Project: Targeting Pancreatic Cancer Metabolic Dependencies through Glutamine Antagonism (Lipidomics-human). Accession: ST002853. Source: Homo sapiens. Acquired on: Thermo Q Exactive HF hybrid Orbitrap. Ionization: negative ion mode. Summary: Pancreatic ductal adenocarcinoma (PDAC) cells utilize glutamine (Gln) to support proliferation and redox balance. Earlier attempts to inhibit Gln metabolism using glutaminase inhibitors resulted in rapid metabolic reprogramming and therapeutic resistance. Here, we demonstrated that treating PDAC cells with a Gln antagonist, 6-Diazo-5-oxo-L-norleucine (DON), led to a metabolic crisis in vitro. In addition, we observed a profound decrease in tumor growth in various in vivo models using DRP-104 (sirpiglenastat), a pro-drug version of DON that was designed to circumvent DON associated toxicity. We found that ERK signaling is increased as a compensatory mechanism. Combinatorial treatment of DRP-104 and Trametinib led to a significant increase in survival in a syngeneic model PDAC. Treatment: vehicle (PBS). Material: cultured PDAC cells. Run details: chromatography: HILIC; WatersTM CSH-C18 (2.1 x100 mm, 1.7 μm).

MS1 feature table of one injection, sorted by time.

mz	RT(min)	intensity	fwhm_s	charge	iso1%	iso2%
135.0300	7.67	1.4e5	15	-	-	-
105.9347	7.72	1.9e5	208	-	-	-
107.0350	7.76	3.4e5	5	-	-	-
130.1121	7.76	1.0e5	8	-	-	-
123.9008	7.81	2.1e5	59	-	-	-
130.0598	7.81	1.4e5	9	1	6	-
130.0861	7.85	7.9e6	18	1	6	-
137.1033	7.85	2.3e6	18	-	-	-
283.1631	7.85	1.1e5	13	1	12	-
107.0350	7.87	3.4e5	5	-	-	-
192.0327	7.89	5.8e5	14	1	3	2
126.9038	7.96	5.6e5	15	-	-	-
146.0764	7.96	1.4e5	11	-	-	-
98.0234	7.98	2.1e5	14	1	2	-
146.0447	8.00	7.2e6	16	1	5	-
116.0340	8.00	5.0e5	15	1	2	1
74.0235	8.00	3.1e5	15	-	-	-
231.0226	8.00	1.3e5	15	1	6	-
146.0124	8.05	1.2e5	14	1	4	20
154.0565	8.12	1.6e6	16	-	-	-
148.0426	8.12	1.4e6	15	1	2	1
322.0079	8.12	1.1e5	12	1	5	7
328.0216	8.12	1.1e5	15	-	-	-
203.0819	8.18	1.7e6	19	1	8	-
225.0636	8.20	1.4e5	16	-	-	-
155.0451	8.29	1.3e5	11	-	-	-
232.9240	8.34	2.3e5	59	-	-	-
107.0350	8.34	1.3e5	10	-	-	-
151.0251	8.47	8.4e5	18	1	1	-
96.9761	8.47	1.2e5	79	-	-	-
310.0353	8.54	4.3e5	17	1	9	1
154.9463	8.66	9.6e5	114	-	-	-
173.9567	8.68	1.3e5	59	1	8	-
107.0351	8.71	1.4e5	6	-	-	-
172.9570	8.73	2.0e6	134	-	-	-
222.9141	8.73	1.0e5	37	-	-	-
156.9422	8.75	2.9e5	51	-	-	-
255.1318	8.96	1.3e5	12	1	8	-
116.0704	8.98	4.8e6	16	1	5	-
122.0842	8.98	1.4e6	16	-	-	-
179.0552	9.01	1.2e5	12	1	4	-
105.0181	9.10	1.3e6	16	1	1	-
149.0444	9.10	4.4e5	13	-	-	-
282.0838	9.10	2.9e5	14	-	-	-
118.9169	9.16	2.2e5	43	-	-	-
251.1004	9.21	1.4e5	13	1	7	-
120.0686	9.23	9.0e5	15	-	-	-
95.9789	9.23	1.9e5	146	-	-	-
114.0548	9.25	5.8e6	15	1	5	-
146.9647	9.30	1.4e5	29	-	-	-
96.9761	9.32	1.0e5	46	-	-	-
287.0513	9.43	3.5e5	12	1	9	-
111.0187	9.46	2.7e5	11	-	-	-
180.0657	9.48	9.4e6	15	1	10	-
202.0477	9.48	6.3e5	19	-	-	-
383.1214	9.48	3.3e5	12	1	14	-
354.0308	9.48	2.4e5	13	1	7	7
393.1484	9.48	2.0e5	12	1	11	-
212.0749	9.48	1.4e5	16	-	-	-
265.0433	9.48	1.2e5	15	-	-	-
189.0897	9.48	1.0e5	14	-	-	-
190.0930	9.50	3.3e6	15	-	-	-
135.0287	9.53	6.6e6	15	1	3	-
220.0065	9.55	1.4e5	9	-	-	-
239.0026	9.55	1.2e5	12	-	-	-
194.9050	9.63	2.2e6	40	-	-	-
272.8824	9.63	1.7e5	35	-	-	-
195.9050	9.66	2.6e5	35	-	-	-
245.0427	9.75	4.0e6	13	1	5	1
116.9273	9.75	2.7e6	46	-	-	-
211.0006	9.75	1.5e6	13	1	2	1
117.9273	9.75	2.6e5	39	-	-	-
347.0424	9.79	1.7e5	15	2	33	-
156.9422	9.81	2.4e5	26	-	-	-
106.0397	9.84	1.3e5	8	-	-	-
252.0539	9.84	1.2e5	13	1	7	-
164.0377	9.90	1.0e5	10	-	-	-
123.9008	9.93	3.7e5	14	-	-	-
125.8986	9.95	1.5e5	11	-	-	-
169.8332	10.02	6.7e5	10	-	-	-
170.7914	10.02	2.6e5	7	-	-	-
167.8357	10.04	5.2e5	9	-	-	-
170.8722	10.04	3.5e5	5	1	4	81
171.8305	10.04	1.2e5	10	-	-	-
214.7823	10.07	2.9e5	8	-	-	-
216.7797	10.07	2.9e5	8	1	6	30
168.8745	10.07	2.5e5	10	-	-	-
195.8101	10.09	2.1e5	24	-	-	-
136.8617	10.09	1.5e5	8	-	-	-
118.9169	10.09	1.5e5	13	-	-	-
134.9222	10.09	1.5e5	27	-	-	-
212.7848	10.09	1.2e5	10	-	-	-
171.8332	10.11	9.3e5	24	-	-	-
168.7952	10.11	2.8e5	10	-	-	-
132.8988	10.11	2.8e5	21	-	-	-
174.7851	10.11	1.7e5	16	-	-	-
179.0551	10.11	1.4e5	23	-	-	-
178.8221	10.11	1.3e5	25	-	-	-
121.5249	10.11	1.1e5	8	-	-	-
215.0320	10.14	1.8e6	10	1	3	24
134.8641	10.14	4.7e5	23	-	-	-
170.7919	10.14	4.4e5	10	1	3	82
283.0289	10.16	1.7e5	10	-	-	-
165.0393	10.16	1.2e5	11	-	-	-
168.7962	10.18	2.7e5	25	-	-	-
290.0871	10.18	2.2e5	10	-	-	-
155.9097	10.18	1.2e5	10	-	-	-
121.5240	10.18	1.1e5	6	-	-	-
208.9338	10.21	4.1e6	12	-	-	-
210.9308	10.21	1.5e6	12	-	-	-
92.9267	10.21	1.5e6	16	-	-	-
258.9204	10.21	1.2e6	9	-	-	-
94.9238	10.21	1.2e6	13	-	-	-
232.9239	10.21	1.1e6	12	-	-	-
286.9113	10.21	1.1e6	10	-	-	-
312.9076	10.21	1.1e6	10	1	17	29
330.9182	10.21	9.0e5	9	1	16	36
144.8684	10.21	5.4e5	9	-	-	-
130.8879	10.21	5.1e5	7	-	-	-
146.8655	10.21	5.0e5	9	-	-	-
128.8908	10.21	4.5e5	7	1	8	-
98.9654	10.21	3.7e5	12	-	-	-
288.9082	10.21	3.0e5	12	-	-	-
336.8975	10.21	2.5e5	10	-	-	-
209.9333	10.21	2.2e5	12	-	-	-
276.9308	10.21	2.2e5	9	-	-	-
259.0580	10.21	2.1e5	10	-	-	-
311.9111	10.21	2.0e5	10	-	-	-
329.9217	10.21	2.0e5	10	-	-	-
257.9237	10.21	1.8e5	10	-	-	-
198.9534	10.21	1.7e5	9	-	-	-
132.8850	10.21	1.5e5	7	-	-	-
259.9198	10.21	1.5e5	7	1	7	-
126.9022	10.21	1.4e5	12	-	-	-
96.9206	10.21	1.3e5	13	-	-	-
378.0963	10.21	1.2e5	14	1	15	-
262.7829	10.21	1.1e5	12	-	-	-
233.9235	10.21	1.1e5	13	-	-	-
308.0980	10.24	1.2e6	7	1	6	-
96.9685	10.24	1.2e6	14	-	-	-
285.0445	10.24	2.7e5	10	-	-	-
217.0476	10.26	2.6e6	9	1	3	24
132.8666	10.26	7.1e5	25	-	-	-
168.8744	10.26	2.6e5	10	-	-	-
134.9213	10.26	1.7e5	10	-	-	-
121.4808	10.26	1.1e5	23	-	-	-
174.8695	10.28	1.7e5	19	-	-	-
112.9843	10.28	1.2e5	21	-	-	-
170.8322	10.31	2.5e7	27	-	-	-
172.8297	10.31	2.1e7	27	1	5	48
168.8353	10.31	1.6e7	27	-	-	-
176.8248	10.31	2.2e6	25	-	-	-
174.7861	10.31	1.7e5	25	-	-	-
121.5253	10.31	1.1e5	6	-	-	-
134.8934	10.33	9.5e6	25	-	-	-
136.8905	10.33	3.4e6	25	-	-	-
181.0707	10.33	9.6e5	17	1	4	-
170.7909	10.33	3.2e5	11	1	5	84
175.8273	10.33	2.9e5	25	-	-	-
197.8071	10.33	2.4e5	24	-	-	-
168.7947	10.33	2.1e5	15	-	-	-
137.8904	10.33	1.8e5	24	-	-	-
174.8681	10.33	1.6e5	12	-	-	-
199.8040	10.33	1.0e5	24	-	-	-
135.8935	10.35	9.8e5	24	-	-	-
170.8734	10.38	2.4e5	12	1	5	-
84.9499	10.38	2.0e5	29	-	-	-
168.8756	10.38	1.9e5	26	-	-	-
171.8305	10.38	1.3e5	11	-	-	-
98.9478	10.40	5.2e5	22	-	-	-
167.8357	10.40	5.1e5	11	-	-	-
82.9529	10.42	7.0e5	29	-	-	-
169.8331	10.42	6.2e5	11	-	-	-
211.0005	10.44	4.9e5	12	1	3	-
106.0397	10.55	2.1e5	5	-	-	-
156.9421	10.58	2.6e5	18	-	-	-
116.9273	10.60	1.8e6	25	-	-	-
117.9274	10.60	1.2e5	17	-	-	-
166.0533	10.62	3.9e5	33	1	2	-
194.9051	10.64	1.1e6	18	-	-	-
172.9569	10.64	9.5e5	18	-	-	-
154.9463	10.64	4.2e5	14	-	-	-
123.9008	10.67	4.1e5	57	-	-	-
125.8986	10.67	1.8e5	11	-	-	-
215.0321	10.69	6.5e5	12	1	3	25
253.9141	10.69	2.8e5	12	1	3	45
251.9171	10.69	1.8e5	12	1	5	-
346.0553	10.77	8.2e5	24	1	7	1
118.0265	10.79	2.3e5	8	1	4	-
174.0076	10.79	1.4e5	17	-	-	-
298.1139	10.82	1.1e6	14	1	5	1
259.0907	10.82	7.1e5	15	1	5	-
292.0155	10.82	3.1e5	17	1	3	5
118.0497	10.85	1.2e7	16	1	4	-
171.0054	10.85	1.8e6	14	-	-	-
123.0601	10.85	1.4e6	15	-	-	-
74.0235	10.85	8.1e5	13	1	1	-
256.0948	10.85	2.9e5	13	1	6	-
430.1552	10.85	2.5e5	12	1	10	2
197.0212	10.85	2.4e5	10	1	4	-
318.0952	10.87	4.0e5	13	1	6	-
374.0928	10.87	1.5e5	38	-	-	-
72.0079	10.87	1.3e5	13	-	-	-
78.9578	10.87	1.2e5	13	-	-	-
121.0282	10.92	1.7e6	16	1	3	-
540.0528	10.92	6.4e5	14	1	12	3
662.1004	10.92	5.1e5	16	1	18	4
118.0729	10.92	1.9e5	13	1	4	-
165.0183	10.94	3.8e6	16	1	5	-
218.0663	10.94	5.7e5	14	1	4	-
195.0502	11.03	7.8e5	57	-	-	-
88.0392	11.09	1.1e6	17	1	2	-
92.0462	11.09	2.4e5	11	-	-	-
125.8986	11.09	1.3e5	12	-	-	-
154.9463	11.12	5.9e5	16	-	-	-
172.9570	11.14	1.3e6	21	-	-	-
215.0320	11.14	2.5e5	11	-	-	-
156.9423	11.14	1.3e5	16	-	-	-
95.9788	11.16	1.7e5	68	-	-	-
71.0126	11.19	1.5e5	12	-	-	-
113.0231	11.19	1.4e5	15	-	-	-
161.0445	11.21	1.5e6	15	1	2	-
374.1128	11.21	2.3e5	17	1	12	3
188.0555	11.23	2.7e6	17	1	3	-
123.9819	11.23	1.3e5	4	-	-	-
271.0034	11.27	4.8e5	8	1	2	6
123.9808	11.27	2.7e5	11	-	-	-
124.0061	11.30	1.8e7	14	1	1	4
79.9561	11.30	3.6e5	9	-	-	-
436.1116	11.30	3.6e5	10	1	13	2
145.0607	11.37	7.0e6	15	1	3	-
127.0499	11.37	5.7e5	12	1	3	-
261.0721	11.37	1.2e5	13	-	-	-
167.0429	11.37	1.1e5	15	-	-	-
431.0903	11.42	1.7e6	10	1	6	5
305.9781	11.42	4.9e5	11	1	11	3
272.0880	11.44	5.9e5	18	-	-	-
367.9887	11.44	4.4e5	22	1	13	52
371.9841	11.44	1.5e5	27	-	-	-
166.0535	11.44	1.4e5	18	-	-	-
123.9817	11.44	1.4e5	11	-	-	-
124.0316	11.44	1.2e5	11	-	-	-
306.0761	11.46	3.7e7	20	1	11	3
288.0650	11.46	1.6e5	16	-	-	-
328.0574	11.48	4.6e5	20	-	-	-
128.0597	11.48	1.3e5	15	-	-	-
146.0762	11.51	8.9e5	8	1	5	-
146.0122	11.51	7.2e5	4	-	-	-
152.5332	11.51	1.6e5	19	-	-	-
121.4834	11.51	1.5e5	7	-	-	-
102.0732	11.51	1.0e5	16	-	-	-
306.1741	11.53	4.4e5	16	1	12	-
307.0746	11.53	2.3e5	15	-	-	-
121.5280	11.53	1.8e5	9	-	-	-
128.0604	11.53	1.6e5	17	-	-	-
134.0476	11.53	1.4e5	8	-	-	-
102.0547	11.55	4.9e6	15	1	2	-
305.9818	11.55	3.7e5	16	1	11	-
121.5054	11.55	1.3e5	15	-	-	-
77.7748	11.55	1.3e5	7	-	-	-
77.7528	11.55	1.3e5	8	-	-	-
146.0446	11.57	5.3e7	15	1	5	-
128.0340	11.57	8.3e6	15	1	3	-
152.0584	11.57	2.7e6	14	-	-	-
173.9975	11.57	1.0e6	7	1	10	-
315.0797	11.57	3.6e5	14	1	14	-
121.4840	11.57	1.6e5	8	-	-	-
77.7757	11.57	1.4e5	12	-	-	-
121.5301	11.57	1.4e5	17	-	-	-
168.0268	11.59	6.1e5	16	-	-	-
121.5067	11.59	1.2e5	7	-	-	-
173.9980	11.62	1.5e6	6	1	7	-
202.0025	11.62	2.9e5	17	-	-	-
121.5266	11.62	1.7e5	6	-	-	-
128.0083	11.62	1.5e5	14	-	-	-
77.7518	11.62	1.5e5	6	-	-	-
331.0450	11.62	1.5e5	12	-	-	-
77.7750	11.62	1.3e5	11	-	-	-
174.0397	11.64	8.9e7	16	1	7	1
130.0496	11.64	4.6e6	15	1	3	-
88.0391	11.64	1.9e6	23	1	2	-
114.0183	11.64	1.8e6	15	1	3	-
146.0767	11.64	8.3e5	17	-	-	-
146.0135	11.64	4.3e5	20	1	12	-
173.4964	11.64	1.1e5	10	-	-	-
156.0290	11.66	3.7e5	15	1	8	-
115.0023	11.66	2.0e5	23	-	-	-
131.0448	11.66	1.5e5	16	-	-	-
343.0747	11.66	1.1e5	11	-	-	-
77.7528	11.66	1.1e5	6	-	-	-
112.0390	11.69	2.4e5	15	-	-	-
163.0724	11.69	1.9e5	5	-	-	-
121.5290	11.69	1.5e5	7	-	-	-
121.4847	11.69	1.4e5	13	-	-	-
121.5064	11.69	1.2e5	7	-	-	-
174.0813	11.71	1.6e6	11	1	7	-
173.9971	11.73	7.4e5	5	1	9	-
77.7769	11.73	1.1e5	6	-	-	-
244.0583	11.75	1.7e5	21	-	-	-
121.4858	11.75	1.5e5	12	-	-	-
173.9988	11.77	9.6e5	13	1	7	-
115.0024	11.77	1.3e5	15	-	-	-
300.0482	11.77	1.2e5	17	-	-	-
121.5311	11.77	1.1e5	10	-	-	-
96.9683	11.79	1.0e6	23	-	-	-
78.9578	11.79	6.6e5	22	-	-	-
182.0578	11.81	5.7e5	19	-	-	-
132.0014	11.84	1.2e5	10	-	-	-
306.1704	11.86	1.2e5	12	-	-	-
132.0290	11.88	6.1e6	15	1	2	-
137.0394	11.88	5.1e6	14	-	-	-
173.9996	11.88	2.2e5	13	-	-	-
92.0462	11.90	4.9e5	13	-	-	-
154.0611	11.99	2.1e6	23	1	2	-
163.0723	11.99	1.6e6	23	-	-	-
74.0235	11.99	3.0e5	14	-	-	-
214.0479	12.01	3.3e6	14	1	3	-
108.0411	12.07	6.3e5	13	-	-	-
104.0340	12.07	5.0e5	12	-	-	-
171.0055	12.07	1.1e5	27	-	-	-
78.9578	12.11	5.4e5	9	-	-	-
323.0280	12.14	4.8e5	15	1	5	1
337.0546	12.14	2.7e5	18	1	8	-
606.0739	12.16	2.2e6	13	1	12	3
302.5330	12.16	3.3e5	13	1	3	-
313.0439	12.18	1.3e6	17	1	5	1
78.9579	12.18	5.3e5	16	-	-	-
210.0276	12.18	1.4e5	15	-	-	-
147.0287	12.23	1.9e6	15	1	2	-
129.0181	12.23	5.3e5	12	1	2	-
117.0180	12.23	2.0e5	11	-	-	-
258.0377	12.29	1.9e5	12	1	4	-
116.9273	12.43	1.5e6	96	-	-	-
194.9051	12.43	1.4e6	59	-	-	-
172.9570	12.43	1.3e6	47	-	-	-
154.9463	12.43	5.7e5	43	-	-	-
195.9051	12.45	1.4e5	44	1	7	-
117.9274	12.52	1.2e5	40	-	-	-
145.0131	12.57	1.6e6	14	1	1	-
101.0232	12.59	8.7e5	14	1	1	-
156.9421	12.80	4.0e5	57	-	-	-
333.0590	12.89	2.3e6	13	1	6	1
259.0220	12.98	9.2e5	30	1	3	-
71.0126	13.03	3.8e5	18	-	-	-
89.0232	13.03	3.5e5	27	-	-	-
115.0024	13.05	2.5e6	19	1	2	-
133.0130	13.08	2.5e7	20	1	5	1
236.9870	13.08	2.3e5	19	-	-	-
133.0414	13.14	3.7e5	11	-	-	-
132.9858	13.19	3.0e5	6	-	-	-
133.0413	13.19	2.2e5	7	-	-	-
132.9860	13.21	2.6e5	8	-	-	-
133.0406	13.26	2.6e5	10	-	-	-
132.9847	13.28	1.6e5	10	-	-	-
179.0110	13.30	1.2e5	7	-	-	-
71.0126	13.32	1.1e5	4	-	-	-
565.0463	13.37	6.1e5	12	1	12	4
241.0110	13.37	1.3e5	14	1	5	-
133.0415	13.37	1.2e5	12	-	-	-
221.0595	13.39	9.7e5	18	1	4	2
201.0372	13.39	3.4e5	14	1	4	-
283.0289	13.39	2.2e5	10	1	5	-
154.0611	13.39	1.5e5	18	1	4	-
179.0552	13.42	1.7e7	14	1	7	1
161.0445	13.42	1.2e6	14	1	2	-
359.1189	13.42	7.4e5	10	1	7	1
235.0130	13.42	5.8e5	14	1	3	-
367.1043	13.42	2.4e5	10	1	10	-
87.0075	13.42	1.7e5	12	-	-	-
215.0319	13.42	1.6e5	12	1	5	32
285.0485	13.42	1.0e5	34	-	-	-
133.0406	13.44	1.4e5	11	-	-	-
189.0509	13.51	1.5e5	14	1	6	-
154.9463	13.67	4.1e5	68	-	-	-
156.9422	13.78	4.3e5	70	-	-	-
373.0995	13.83	2.5e5	12	1	9	-
303.0831	13.85	4.0e5	11	1	6	-
285.0724	13.85	2.8e5	10	1	7	-
78.9579	13.85	1.1e5	34	-	-	-
222.9141	14.10	1.3e5	48	-	-	-
611.1440	14.45	6.0e5	14	1	16	4
305.0684	14.45	3.3e5	14	-	-	-
96.9760	14.62	1.0e5	13	-	-	-
192.9097	14.71	1.1e5	30	-	-	-
78.9579	14.73	1.4e5	49	-	-	-
88.9868	14.73	1.3e5	17	-	-	-
252.9139	14.76	3.7e5	7	-	-	-
191.0188	14.76	1.3e5	19	-	-	-
96.9757	14.78	5.8e5	10	-	-	-
96.9415	14.78	5.7e5	8	-	-	-
96.9415	14.80	8.1e5	9	-	-	-
194.8767	14.80	1.3e5	10	-	-	-
216.9087	14.83	9.6e5	15	-	-	-
118.9408	14.83	6.0e5	25	-	-	-
97.9579	14.83	1.7e5	11	-	-	-
254.8554	14.83	1.1e5	16	-	-	-
96.9589	14.85	3.7e7	12	1	0	5
194.9266	14.85	8.6e6	10	-	-	-
174.9364	14.85	1.6e6	12	-	-	-
196.9223	14.85	5.8e5	10	-	-	-
